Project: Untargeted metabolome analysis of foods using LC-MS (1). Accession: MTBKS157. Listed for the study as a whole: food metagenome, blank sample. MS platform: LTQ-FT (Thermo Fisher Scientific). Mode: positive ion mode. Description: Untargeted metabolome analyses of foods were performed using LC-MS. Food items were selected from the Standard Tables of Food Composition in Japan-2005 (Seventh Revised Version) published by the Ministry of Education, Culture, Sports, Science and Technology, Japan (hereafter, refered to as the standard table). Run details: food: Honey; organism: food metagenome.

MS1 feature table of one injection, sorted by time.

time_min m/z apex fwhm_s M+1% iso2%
15.02 963.528 3.7e4 71 - -
15.02 448.538 3.2e4 105 - -
15.02 422.794 2.3e4 11 - -
15.02 319.102 1.9e4 19 - -
15.02 441.160 1.7e4 20 - -
15.02 289.087 1.6e4 16 - -
15.05 424.931 6.9e4 11 - -
15.05 385.091 5.4e4 11 - -
15.05 345.139 3.2e4 32 - -
15.05 527.071 2.6e4 37 - -
15.05 361.153 2.5e4 43 - -
15.05 439.143 2.1e4 13 - -
15.05 325.126 2.1e4 34 - -
15.08 259.081 5.1e4 19 - -
15.08 388.093 4.5e4 19 - -
15.08 547.144 4.0e4 47 - -
15.08 291.107 3.4e4 16 - -
15.08 541.141 2.8e4 14 - -
15.08 325.128 1.6e4 51 - -
15.10 394.594 7.7e4 19 - -
15.10 367.123 5.6e4 44 - -
15.10 290.095 5.6e4 8 - -
15.10 452.147 3.6e4 19 - -
15.10 298.061 2.7e4 22 - -
15.10 361.133 2.7e4 19 - -
15.10 219.026 2.3e4 33 - -
15.10 405.098 2.1e4 22 - -
15.10 183.086 2.0e4 18 - -
15.13 433.133 4.7e4 16 - -
15.13 145.049 3.9e4 35 - -
15.13 353.107 3.2e4 46 - -
15.13 638.038 2.7e4 34 - -
15.13 475.165 2.3e4 37 - -
15.13 361.113 2.2e4 13 - -
15.16 247.081 6.5e4 41 - -
15.16 650.221 5.5e4 33 - -
15.16 489.170 4.5e4 6 - -
15.16 223.081 3.6e4 17 - -
15.16 415.123 2.5e4 10 - -
15.18 1381.044 7.4e4 25 - -
